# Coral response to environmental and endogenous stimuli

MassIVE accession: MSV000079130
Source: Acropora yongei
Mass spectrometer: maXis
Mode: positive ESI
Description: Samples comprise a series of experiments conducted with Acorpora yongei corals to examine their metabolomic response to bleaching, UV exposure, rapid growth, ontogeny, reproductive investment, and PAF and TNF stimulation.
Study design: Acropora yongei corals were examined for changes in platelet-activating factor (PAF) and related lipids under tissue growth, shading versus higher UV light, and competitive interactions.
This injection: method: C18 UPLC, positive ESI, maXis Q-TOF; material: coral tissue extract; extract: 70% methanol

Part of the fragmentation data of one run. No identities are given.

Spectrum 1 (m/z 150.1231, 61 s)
Low abundance (below 15%) | 137.114,136.104,134.059,121.100,121.080,107.070,103.059,96.081,94.065,92.049
Less abundant (15-50%) | 150.125,134.098,120.083
Abundant (above 50% of base peak) | 135.104

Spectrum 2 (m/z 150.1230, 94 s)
Low abundance (below 15%) | 138.951,136.971,136.108,133.089,122.098,115.060,107.081,105.037,95.075
Less abundant (15-50%) | 120.080
Abundant (above 50% of base peak) | 135.105,134.097

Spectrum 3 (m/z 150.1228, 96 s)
Low abundance (below 15%) | 148.109,134.943,134.911,133.997,125.973,122.097,120.080,117.065,105.058,93.071
Less abundant (15-50%) | 136.109
Abundant (above 50% of base peak) | 135.104,134.098

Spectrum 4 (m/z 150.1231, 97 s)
Low abundance (below 15%) | 138.947,133.086,121.085,118.066,107.079,104.052
Less abundant (15-50%) | 136.105,120.081
Abundant (above 50% of base peak) | 135.104,134.098

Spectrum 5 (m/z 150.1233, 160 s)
Low abundance (below 15%) | 150.127,134.946,133.082,122.094,121.087,108.077,106.067
Less abundant (15-50%) | 136.106,120.080
Abundant (above 50% of base peak) | 135.104,134.097

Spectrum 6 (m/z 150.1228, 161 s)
Low abundance (below 15%) | 137.118,136.110,134.890,134.140,134.120,119.076,118.907,106.064,95.086
Less abundant (15-50%) | 134.097,120.081
Abundant (above 50% of base peak) | 135.104

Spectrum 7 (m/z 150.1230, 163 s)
Low abundance (below 15%) | 134.946,130.041,126.008,122.083,116.937,115.058,110.061,106.064,93.065,75.041
Less abundant (15-50%) | 136.111,120.081
Abundant (above 50% of base peak) | 135.104,134.098

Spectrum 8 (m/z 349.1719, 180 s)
Abundant (above 50% of base peak) | 337.360,321.871,308.912,290.872,271.873,267.917,233.015,231.090,230.018,225.043,220.922,181.051,167.044,153.093

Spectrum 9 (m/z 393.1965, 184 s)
Less abundant (15-50%) | 136.076,107.962
Abundant (above 50% of base peak) | 330.852,318.886,297.926,255.030,246.986,241.977,226.110,177.056,160.983,158.999,149.026,139.887

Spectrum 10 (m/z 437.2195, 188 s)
Abundant (above 50% of base peak) | 357.865,356.117,343.846,338.966,332.860,317.214,314.367,313.215,298.878,286.143,258.838,235.073,193.077,191.023

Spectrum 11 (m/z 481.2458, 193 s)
Abundant (above 50% of base peak) | 436.531,419.164,387.089,378.673,377.741,351.177,349.999,313.208,310.936,289.099,272.149,251.138,239.146,239.023

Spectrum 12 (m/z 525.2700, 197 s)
Abundant (above 50% of base peak) | 434.280,425.853,417.768,397.483,377.915,372.460,368.962,366.843,339.975,311.930,295.120,285.117,260.191,186.125

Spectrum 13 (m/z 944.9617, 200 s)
Less abundant (15-50%) | 929.782,924.292,923.524
Abundant (above 50% of base peak) | 827.568,813.634,765.894,747.718,735.740,692.806,399.167,341.161,291.184,280.135,209.113

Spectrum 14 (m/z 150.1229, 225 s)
Low abundance (below 15%) | 122.085,122.024,121.086,119.076,116.927,115.054,108.084,97.092,94.065,93.058
Less abundant (15-50%) | 136.109,134.098,120.081
Abundant (above 50% of base peak) | 135.106

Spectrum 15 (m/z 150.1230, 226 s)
Low abundance (below 15%) | 148.118,136.107,122.098,119.075,118.066,116.970,115.056,107.075,103.050,94.076,91.055
Less abundant (15-50%) | 134.097,120.082
Abundant (above 50% of base peak) | 135.105

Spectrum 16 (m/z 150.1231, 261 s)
Low abundance (below 15%) | 148.114,137.114,136.109,121.084,119.078,110.081,109.086,108.078,107.070,94.067,93.058
Less abundant (15-50%) | 120.080
Abundant (above 50% of base peak) | 135.105,134.097

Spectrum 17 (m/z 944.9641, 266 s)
Abundant (above 50% of base peak) | 907.381,851.562,838.729,778.909,699.701,593.247,528.999,513.285,443.235,413.282,387.128,191.059,177.093,107.964

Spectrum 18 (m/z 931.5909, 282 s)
Low abundance (below 15%) | 864.345,818.717,469.251,468.315,432.297,413.283,337.262,185.130
Less abundant (15-50%) | 467.319,448.305,431.298,412.283
Abundant (above 50% of base peak) | 466.316,430.294

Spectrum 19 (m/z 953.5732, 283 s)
Low abundance (below 15%) | 928.550,804.165,757.180,525.223,490.305,488.362,479.224,468.325,466.346,466.313,412.263,195.093
Less abundant (15-50%) | 489.307
Abundant (above 50% of base peak) | 488.296

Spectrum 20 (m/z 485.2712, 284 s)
Abundant (above 50% of base peak) | 483.197,462.217,448.302,430.298,417.110,401.899,392.819,383.846,363.311,311.983,249.039,197.111,195.101,123.119

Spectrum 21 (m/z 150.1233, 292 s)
Low abundance (below 15%) | 141.023,137.104,136.108,134.124,132.083,124.079,122.096,122.024,115.054,110.104,107.075
Less abundant (15-50%) | 134.096,120.080
Abundant (above 50% of base peak) | 135.105

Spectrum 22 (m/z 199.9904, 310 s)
Less abundant (15-50%) | 185.125,176.984,174.993,174.972,167.953,158.971,150.961,140.957,139.953,131.976,120.949,116.968
Abundant (above 50% of base peak) | 156.963,138.950

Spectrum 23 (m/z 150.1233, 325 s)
Low abundance (below 15%) | 137.119,135.052,132.094,122.089,121.089,119.070,107.074,106.063,94.065,92.056
Less abundant (15-50%) | 136.108,120.081
Abundant (above 50% of base peak) | 135.105,134.096

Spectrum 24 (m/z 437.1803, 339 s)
Less abundant (15-50%) | 390.861,388.947,364.184,304.111,303.136,275.118,165.090,163.112,151.071
Abundant (above 50% of base peak) | 365.876,305.132,240.919,229.158,187.028

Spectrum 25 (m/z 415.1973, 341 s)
Low abundance (below 15%) | 335.218,323.194,320.869,259.938,249.914,234.089,136.088,109.100,107.084,105.070,103.052
Less abundant (15-50%) | 135.081,120.089
Abundant (above 50% of base peak) | 119.085

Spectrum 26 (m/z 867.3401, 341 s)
Low abundance (below 15%) | 715.818,651.179,574.479,477.300,453.233,444.849,437.189,147.117,135.054
Less abundant (15-50%) | 455.164,454.175,452.293,132.988
Abundant (above 50% of base peak) | 453.170

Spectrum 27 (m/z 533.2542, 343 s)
Abundant (above 50% of base peak) | 407.284,389.193,387.175,338.860,336.107,333.191,303.192,242.984,235.135,195.032,157.106,157.086,135.010,97.067

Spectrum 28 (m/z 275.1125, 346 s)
Less abundant (15-50%) | 205.036,179.072,170.966,156.035,152.982,152.068,134.939,133.102,119.090,116.927,112.992,105.071,99.986
Abundant (above 50% of base peak) | 131.002

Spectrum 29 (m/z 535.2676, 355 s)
Abundant (above 50% of base peak) | 475.341,425.812,389.960,379.220,363.030,329.865,305.160,263.156,257.135,226.075,162.020,132.101,107.081,104.124

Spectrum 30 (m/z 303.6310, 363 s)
Less abundant (15-50%) | 279.083,277.105,265.123,261.072,209.118
Abundant (above 50% of base peak) | 261.136,214.240,212.237,207.063,156.948,153.014,151.078,149.059,122.083

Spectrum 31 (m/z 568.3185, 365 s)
Low abundance (below 15%) | 566.332,565.391,550.322,530.960,486.879,365.123,326.210,259.108,237.113,141.071,139.074,135.082
Less abundant (15-50%) | 104.108
Abundant (above 50% of base peak) | 184.075

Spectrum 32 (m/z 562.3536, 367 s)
Less abundant (15-50%) | 560.312,505.313,468.889,429.792,345.165,343.182,325.146,293.184,292.217,288.938,225.052,173.101
Abundant (above 50% of base peak) | 132.104,104.107

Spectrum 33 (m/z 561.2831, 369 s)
Abundant (above 50% of base peak) | 559.085,503.324,424.466,366.116,317.172,308.891,293.195,289.174,280.125,273.145,233.110,193.113,165.090,95.085

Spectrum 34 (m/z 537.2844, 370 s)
Abundant (above 50% of base peak) | 521.601,491.297,447.329,398.348,375.250,336.983,314.117,241.108,223.098,200.921,167.069,153.058,145.101,132.992

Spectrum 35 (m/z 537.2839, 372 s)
Abundant (above 50% of base peak) | 521.282,448.951,422.324,407.243,339.142,338.131,283.902,280.915,264.119,237.153,234.080,203.056,163.081,149.139

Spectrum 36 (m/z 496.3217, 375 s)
Low abundance (below 15%) | 309.172,309.034,304.197,291.109,226.952,224.110,221.116,203.104,186.071
Less abundant (15-50%) | 313.278,185.080,158.964,104.107
Abundant (above 50% of base peak) | 184.074

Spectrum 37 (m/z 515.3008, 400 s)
Abundant (above 50% of base peak) | 435.297,408.119,399.095,369.157,365.195,325.204,275.072,273.144,263.127,211.063,175.073,175.036,137.095,99.081

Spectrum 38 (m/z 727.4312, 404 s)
Abundant (above 50% of base peak) | 649.442,554.811,554.056,553.391,465.938,464.856,371.160,365.145,353.216,293.151,276.205,137.006,135.006,107.972

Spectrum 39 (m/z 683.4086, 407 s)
Abundant (above 50% of base peak) | 618.235,574.717,484.834,468.933,447.316,421.127,394.880,393.221,392.866,345.283,261.149,237.144,181.080,159.122

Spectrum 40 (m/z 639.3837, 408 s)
Abundant (above 50% of base peak) | 405.262,404.849,350.275,333.217,311.144,310.172,266.012,259.063,251.180,221.153,200.137,181.080,171.112,111.080

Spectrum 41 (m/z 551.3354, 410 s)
Abundant (above 50% of base peak) | 549.286,513.282,505.290,433.373,407.083,354.875,345.202,328.868,314.170,211.092,172.068,163.070,123.077,107.970

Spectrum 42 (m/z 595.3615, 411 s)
Less abundant (15-50%) | 297.069
Abundant (above 50% of base peak) | 593.363,593.298,561.379,459.235,434.293,333.202,295.110,271.319,267.116,249.184,249.148,220.942,115.082

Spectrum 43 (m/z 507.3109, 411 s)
Abundant (above 50% of base peak) | 473.296,444.337,412.865,335.240,333.204,320.164,298.153,271.004,270.320,266.151,265.117,263.124,174.955,123.083

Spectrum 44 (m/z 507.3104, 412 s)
Abundant (above 50% of base peak) | 467.809,433.282,409.867,371.797,367.332,361.232,309.896,264.197,235.132,230.102,199.105,179.104,135.008,123.044

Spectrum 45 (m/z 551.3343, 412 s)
Abundant (above 50% of base peak) | 549.380,549.288,548.320,531.370,503.986,480.463,441.293,432.769,417.273,407.204,197.078,193.086,179.179,109.102

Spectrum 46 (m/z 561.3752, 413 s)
Abundant (above 50% of base peak) | 521.124,433.473,418.335,391.227,386.902,381.029,377.258,343.286,334.239,249.143,219.130,191.064,171.096,121.032

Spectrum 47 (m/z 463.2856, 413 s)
Abundant (above 50% of base peak) | 417.318,404.213,403.313,399.168,391.247,383.153,349.159,334.210,303.150,253.067,237.016,207.149,136.051,123.044

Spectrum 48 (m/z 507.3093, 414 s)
Abundant (above 50% of base peak) | 449.242,447.310,443.327,432.172,413.152,402.227,400.357,389.269,289.916,274.149,263.069,220.929,190.009,169.121

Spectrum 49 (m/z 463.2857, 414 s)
Abundant (above 50% of base peak) | 461.322,460.213,447.296,365.161,364.336,363.283,340.170,337.166,302.922,267.146,250.921,207.100,151.151,149.064

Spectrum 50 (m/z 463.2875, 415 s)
Less abundant (15-50%) | 461.331,355.085,333.159,319.160,304.159,303.195,294.324,279.154,258.900,163.078,135.119
Abundant (above 50% of base peak) | 461.291,405.290,337.166

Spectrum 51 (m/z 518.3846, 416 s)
Less abundant (15-50%) | 429.248,403.257,319.882,304.850,268.951,263.179,249.121,211.066,197.089,191.070,137.055,127.070,109.109
Abundant (above 50% of base peak) | 104.107

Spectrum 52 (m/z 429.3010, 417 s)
Less abundant (15-50%) | 414.448,409.254,357.136,354.864,334.377,227.126,215.177,194.072,181.059,158.969,137.097,123.042,96.081
Abundant (above 50% of base peak) | 311.294

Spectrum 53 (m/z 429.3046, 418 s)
Abundant (above 50% of base peak) | 414.168,373.402,311.297,304.180,303.181,293.168,267.276,226.940,199.010,181.086,158.968,157.001,145.065,109.109

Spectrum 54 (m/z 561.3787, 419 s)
Abundant (above 50% of base peak) | 525.089,497.803,473.331,449.344,423.110,385.239,367.309,341.242,333.202,323.126,298.920,235.098,222.113,187.025

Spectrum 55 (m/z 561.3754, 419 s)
Abundant (above 50% of base peak) | 540.287,477.288,405.006,404.854,386.228,350.193,340.221,321.130,301.154,292.906,288.968,233.079,214.022,185.036

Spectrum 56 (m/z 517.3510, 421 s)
Abundant (above 50% of base peak) | 515.352,398.949,370.225,359.173,354.898,347.259,295.188,275.168,272.162,249.143,203.107,150.128,137.135,107.964

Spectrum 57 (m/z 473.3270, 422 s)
Abundant (above 50% of base peak) | 471.346,421.128,391.236,387.317,368.191,330.151,299.038,290.052,284.882,219.092,212.175,200.070,175.110,135.004

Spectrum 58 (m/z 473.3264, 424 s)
Abundant (above 50% of base peak) | 413.311,388.309,387.278,364.272,339.092,333.163,332.263,306.911,301.137,290.879,269.190,268.115,242.929,163.073

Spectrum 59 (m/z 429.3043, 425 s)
Less abundant (15-50%) | 403.189,138.987
Abundant (above 50% of base peak) | 335.189,327.098,311.297,254.925,235.129,219.089,214.914,193.163,177.173,169.048,138.096,98.984

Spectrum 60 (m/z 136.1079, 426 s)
Low abundance (below 15%) | 121.936,120.125
Less abundant (15-50%) | 134.094,122.084,106.066,103.054
Abundant (above 50% of base peak) | 121.090,120.081

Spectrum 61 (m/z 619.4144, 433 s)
Abundant (above 50% of base peak) | 601.365,558.380,541.190,501.358,457.996,420.315,376.895,375.290,345.165,323.173,319.111,293.137,263.125,240.923

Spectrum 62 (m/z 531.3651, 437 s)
Abundant (above 50% of base peak) | 529.362,529.242,507.293,479.272,457.310,425.845,392.216,333.141,271.129,237.114,220.106,216.042,147.086,127.079

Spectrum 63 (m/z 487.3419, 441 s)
Abundant (above 50% of base peak) | 427.247,367.193,366.368,360.903,359.147,355.817,312.290,304.889,290.947,288.092,216.938,183.073,181.086,173.135

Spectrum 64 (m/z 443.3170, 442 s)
Abundant (above 50% of base peak) | 441.168,425.238,389.309,371.252,357.234,318.858,311.294,311.144,275.122,263.092,243.022,222.089,170.958,111.040

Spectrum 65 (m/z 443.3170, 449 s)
Abundant (above 50% of base peak) | 441.228,378.337,341.970,295.147,211.135,189.012,187.044,165.927,161.109,149.137,125.092,123.041,109.102,101.058

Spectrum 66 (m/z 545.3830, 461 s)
Abundant (above 50% of base peak) | 543.354,505.385,485.304,456.379,346.842,317.236,307.155,274.179,272.136,251.089,236.165,202.957,194.935,124.050

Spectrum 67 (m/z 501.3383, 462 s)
Less abundant (15-50%) | 442.309,252.914,218.938
Abundant (above 50% of base peak) | 445.332,416.179,411.301,391.235,371.858,341.143,289.140,260.882,246.899,226.955,169.115

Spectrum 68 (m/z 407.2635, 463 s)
Low abundance (below 15%) | 325.262
Less abundant (15-50%) | 391.211,297.158,296.158,282.181,281.170,274.888,199.063,187.941,161.064,149.028,127.112,123.039
Abundant (above 50% of base peak) | 295.154

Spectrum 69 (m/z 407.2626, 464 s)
Less abundant (15-50%) | 353.201,313.208,293.134,291.222,249.106,206.931,183.067,169.046,149.022,148.036,147.117,139.041
Abundant (above 50% of base peak) | 295.151,281.180

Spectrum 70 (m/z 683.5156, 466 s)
Low abundance (below 15%) | 680.426,444.887,384.236,355.271,350.852,321.239,295.147,290.024,226.955,179.064,166.114,158.966
Less abundant (15-50%) | 354.269
Abundant (above 50% of base peak) | 353.268

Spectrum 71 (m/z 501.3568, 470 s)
Abundant (above 50% of base peak) | 462.225,445.332,431.345,383.214,374.206,321.200,321.147,319.188,284.885,252.876,217.140,193.086,139.106,133.100

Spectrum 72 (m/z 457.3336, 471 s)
Abundant (above 50% of base peak) | 455.243,440.332,369.115,357.169,337.206,321.165,317.218,313.204,298.917,225.076,196.977,165.110,158.969,125.034

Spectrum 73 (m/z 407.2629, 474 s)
Less abundant (15-50%) | 342.239,340.823,313.878,297.175,295.163,282.175,262.150,169.051,165.090,134.999,132.988,129.133,127.114
Abundant (above 50% of base peak) | 281.172

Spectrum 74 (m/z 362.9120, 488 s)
Less abundant (15-50%) | 281.163,273.145,247.084,158.969,90.979
Abundant (above 50% of base peak) | 361.250,251.085,249.140,237.196,230.933,226.949,219.145,211.095,78.039

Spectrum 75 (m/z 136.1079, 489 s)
Low abundance (below 15%) | 119.059,107.075,105.054
Less abundant (15-50%) | 134.098,122.090,120.083,106.066,103.054,94.066
Abundant (above 50% of base peak) | 121.089

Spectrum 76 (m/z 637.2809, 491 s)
Less abundant (15-50%) | 583.238,582.246,581.401,581.304,552.282,526.180,525.179,410.313,393.088,305.170,226.956,195.068,154.131
Abundant (above 50% of base peak) | 581.243

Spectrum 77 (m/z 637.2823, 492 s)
Less abundant (15-50%) | 582.242,525.185,494.801,469.117,402.837,393.084,361.859,351.132,249.108,226.952,223.089,158.963
Abundant (above 50% of base peak) | 581.240,337.021

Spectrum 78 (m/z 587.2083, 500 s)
Less abundant (15-50%) | 571.116,551.816,544.237,529.485,485.260,484.221,483.227,249.162,226.946,222.187
Abundant (above 50% of base peak) | 543.238,527.213,511.217,366.901

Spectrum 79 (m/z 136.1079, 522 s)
Low abundance (below 15%) | 118.064,117.058
Less abundant (15-50%) | 134.100,131.071,122.092,120.082,119.082,107.070,93.060
Abundant (above 50% of base peak) | 136.111,121.089,106.065

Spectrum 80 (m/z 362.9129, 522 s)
Less abundant (15-50%) | 361.238,327.127,323.244,305.243,303.191,285.275,281.135,246.918,226.955,206.167,177.099,90.975
Abundant (above 50% of base peak) | 158.966,149.025

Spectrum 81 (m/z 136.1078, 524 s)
Low abundance (below 15%) | 134.099,130.018,122.094,120.049,119.072,118.068,108.082,106.065,104.050,95.075,93.065
Less abundant (15-50%) | 120.081
Abundant (above 50% of base peak) | 121.089

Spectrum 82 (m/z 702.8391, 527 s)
Low abundance (below 15%) | 425.266,407.279,373.948,363.930,349.196,307.155,267.064,229.050,158.965
Less abundant (15-50%) | 430.916,362.925,294.941,184.076
Abundant (above 50% of base peak) | 226.952

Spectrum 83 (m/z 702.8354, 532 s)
Low abundance (below 15%) | 498.910,475.398,413.201,408.904,294.944,158.963,152.075,135.004
Less abundant (15-50%) | 699.456,363.046,362.924,270.985,226.979
Abundant (above 50% of base peak) | 226.952

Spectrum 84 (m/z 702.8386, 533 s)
Low abundance (below 15%) | 353.935
Less abundant (15-50%) | 676.850,624.860,429.323,378.334,368.867,366.901,366.292,362.928,294.947,227.255,184.081,158.970
Abundant (above 50% of base peak) | 226.952

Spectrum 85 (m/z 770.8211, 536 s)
Low abundance (below 15%) | 533.400,514.464,451.875,430.914,403.222,363.931,250.270,227.952,197.097,186.074,184.074,158.972
Less abundant (15-50%) | 362.922
Abundant (above 50% of base peak) | 226.953

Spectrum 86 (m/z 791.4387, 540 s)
Less abundant (15-50%) | 616.574,594.814,477.879,437.189,404.913,397.249,379.906,355.179,255.157,227.952
Abundant (above 50% of base peak) | 788.408,663.403,310.926,226.946

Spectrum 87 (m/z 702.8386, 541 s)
Low abundance (below 15%) | 629.814,561.757,542.844,412.097,223.092
Less abundant (15-50%) | 430.901,362.929,294.941,243.945,191.108,180.896,175.962,158.966
Abundant (above 50% of base peak) | 226.953

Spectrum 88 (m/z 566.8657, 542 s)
Low abundance (below 15%) | 453.805,429.111,342.850,318.868,294.938,267.126,233.006,227.957,194.110,124.121
Less abundant (15-50%) | 506.333,315.872,158.964
Abundant (above 50% of base peak) | 226.952

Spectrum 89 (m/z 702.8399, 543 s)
Low abundance (below 15%) | 642.527,431.894,364.187,347.880,292.867,255.061,223.098,174.994,163.111
Less abundant (15-50%) | 362.918,294.943,243.956,184.070
Abundant (above 50% of base peak) | 226.951

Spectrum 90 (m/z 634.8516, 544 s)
Less abundant (15-50%) | 633.236,633.136,598.391,566.890,511.258,430.913,405.923,330.215,294.938,287.170,268.944,228.962
Abundant (above 50% of base peak) | 362.927,226.952

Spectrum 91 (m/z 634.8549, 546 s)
Low abundance (below 15%) | 419.303,384.915,329.257,314.929,227.237,224.077,178.097,166.088,135.047
Less abundant (15-50%) | 294.932,208.894,158.963,140.957
Abundant (above 50% of base peak) | 226.953
